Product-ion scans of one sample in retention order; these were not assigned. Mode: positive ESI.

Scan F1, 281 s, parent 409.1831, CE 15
(110.0843 1496)
(111.0058 1775)
(120.0827 3029)
(123.0864 1355)
(160.1080 1625)
(170.0781 1355)
(177.1246 2920)
(178.8717 1426)
(199.1707 1568)
(215.0879 1355)
(251.0542 4277)
(253.2617 2138)
(263.1216 2851)
(272.2393 1711)
(285.8972 1639)
(332.9344 2352)
(338.1530 2068)
(338.2257 1925)
(348.3589 1568)
(350.1376 1854)
(395.8167 4135)
(409.1861 9999)

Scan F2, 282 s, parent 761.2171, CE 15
(147.0659 3181)
(207.0345 2636)
(209.0254 2068)
(221.0861 3305)
(222.0847 2411)
(223.0813 3796)
(281.0513 9999)
(282.0487 3166)
(282.0546 4082)
(283.0499 3457)
(283.0579 2171)
(341.0177 2110)
(341.0287 1904)
(342.0212 2898)
(343.0157 5151)
(343.0223 2477)
(344.0208 2668)
(355.0733 2318)
(431.0814 2345)
(505.1011 2261)
(543.0833 6591)
(761.2133 3059)

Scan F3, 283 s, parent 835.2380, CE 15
(147.0643 2424)
(207.0331 3532)
(208.0297 1345)
(221.0833 2905)
(221.0903 1346)
(266.8541 2505)
(266.9967 3454)
(267.9978 2986)
(281.0446 2176)
(281.0499 2064)
(281.0564 1837)
(282.0443 1423)
(283.0501 4497)
(328.9630 1744)
(342.0194 1514)
(343.0125 1997)
(355.0697 9999)
(356.0705 3955)
(357.0669 9257)
(358.0667 1648)
(417.0352 1639)
(835.2279 1885)

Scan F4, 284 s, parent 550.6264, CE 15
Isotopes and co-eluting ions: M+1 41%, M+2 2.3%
(171.1376 181)
(240.1035 482)
(251.0490 156)
(298.3387 222)
(298.3473 763)
(298.3568 214)
(299.3488 532)
(383.1421 345)
(393.0285 181)
(395.1463 181)
(432.7475 181)
(439.2028 278)
(468.8835 181)
(469.7853 162)
(494.0851 169)
(509.2449 219)
(510.3882 200)
(522.3564 213)
(522.6732 200)
(535.6163 162)
(539.2455 194)
(550.6239 9999)

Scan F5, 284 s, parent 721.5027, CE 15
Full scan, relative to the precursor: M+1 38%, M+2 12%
(112.8959 5078)
(237.1396 4143)
(260.8394 3857)
(310.2777 6430)
(312.9057 5859)
(321.1625 4570)
(323.0440 3427)
(348.3391 3571)
(472.2095 4714)
(538.5098 3286)
(539.4233 5288)
(565.0759 9999)
(574.9119 7143)
(606.5704 3857)
(618.4400 5000)
(631.3228 3427)
(655.9345 3857)
(673.7777 3713)
(694.6003 5429)
(695.3778 3999)
(717.3636 3571)
(721.4996 5517)

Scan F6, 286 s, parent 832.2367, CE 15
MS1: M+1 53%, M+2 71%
(147.0666 2063)
(148.0679 740)
(207.0328 2274)
(221.0795 859)
(221.0852 3835)
(222.0844 565)
(266.9998 3996)
(281.0499 7294)
(281.0574 1592)
(282.0536 2311)
(283.0553 613)
(326.9626 1233)
(341.0176 2239)
(342.0197 2232)
(355.0710 9999)
(356.0692 4101)
(357.0678 2241)
(400.9838 1109)
(415.0323 1143)
(429.0833 1062)
(430.0879 898)
(832.2367 1177)

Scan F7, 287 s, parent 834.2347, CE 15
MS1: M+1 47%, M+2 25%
(147.0649 2553)
(205.1955 1058)
(207.0316 2246)
(221.0828 5981)
(222.0848 2553)
(266.9978 2575)
(267.9954 1787)
(281.0523 7939)
(282.0518 6401)
(283.0477 2076)
(283.0573 1241)
(326.9715 1185)
(327.9648 1571)
(341.0165 1677)
(343.0102 1861)
(355.0721 9999)
(356.0717 7968)
(357.0651 5073)
(358.0707 1833)
(401.9861 1321)
(415.0379 1164)
(504.0976 1146)

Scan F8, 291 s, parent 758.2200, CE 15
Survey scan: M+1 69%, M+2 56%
(147.0660 1852)
(149.0453 934)
(207.0316 2051)
(221.0849 1800)
(222.0870 770)
(266.9991 909)
(281.0512 9999)
(282.0498 2047)
(283.0482 1082)
(326.9619 959)
(326.9694 712)
(341.0168 2922)
(342.0164 994)
(343.0148 482)
(355.0685 1246)
(356.0687 626)
(415.0366 969)
(416.0320 517)
(429.0855 1293)
(503.1089 914)
(504.1083 418)
(758.2148 732)

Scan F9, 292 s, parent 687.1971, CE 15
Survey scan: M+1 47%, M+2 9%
(101.9520 7509)
(147.0660 7612)
(149.0630 3601)
(207.0335 2605)
(221.0835 5419)
(222.0802 1993)
(222.0877 2068)
(267.0000 3686)
(281.0451 3059)
(326.9789 2386)
(341.0170 9999)
(342.0186 8276)
(343.0151 3130)
(343.0251 6083)
(344.0125 6230)
(355.0717 3872)
(356.0667 3127)
(357.0680 3086)
(358.0681 1975)
(429.0856 2284)
(431.0915 5952)
(441.7339 2013)

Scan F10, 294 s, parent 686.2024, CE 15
(147.0659 3388)
(207.0317 3496)
(209.0286 1883)
(221.0880 4719)
(222.0826 1431)
(223.0806 2467)
(266.9977 3413)
(281.0493 2746)
(282.0534 1677)
(299.0597 1266)
(341.0110 1553)
(341.0222 2531)
(342.0190 9999)
(343.0190 4614)
(344.0159 2202)
(355.0700 3288)
(356.0784 1531)
(401.9793 1842)
(402.9803 1332)
(429.0921 2961)
(430.0846 2697)
(431.0872 3420)

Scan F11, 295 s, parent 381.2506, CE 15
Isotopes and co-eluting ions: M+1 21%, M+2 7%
(136.0507 1119)
(136.1136 1171)
(147.8428 9999)
(175.1523 890)
(205.1176 636)
(212.1031 738)
(225.2314 942)
(237.1530 738)
(240.2274 810)
(240.2338 806)
(240.2406 1338)
(252.1355 738)
(273.3115 662)
(283.2643 687)
(283.8052 916)
(322.3082 662)
(323.2460 2060)
(324.2502 942)
(324.3268 1139)
(324.9830 1246)
(325.9926 712)
(342.0121 1043)

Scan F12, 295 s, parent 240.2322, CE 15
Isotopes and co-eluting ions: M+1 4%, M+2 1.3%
(107.0845 7377)
(109.0773 3570)
(140.1426 5016)
(140.1474 6170)
(140.9716 9999)
(142.9627 6663)
(153.0583 3536)
(154.1231 4045)
(155.1086 5473)
(156.0630 5713)
(174.1010 4286)
(185.1007 4286)
(190.0639 5473)
(192.9828 4522)
(193.0976 6182)
(221.1469 9285)
(222.1561 5713)
(224.1506 6663)
(226.1187 3809)
(240.2336 3570)

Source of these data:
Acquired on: Waters SYNAPT G2-S
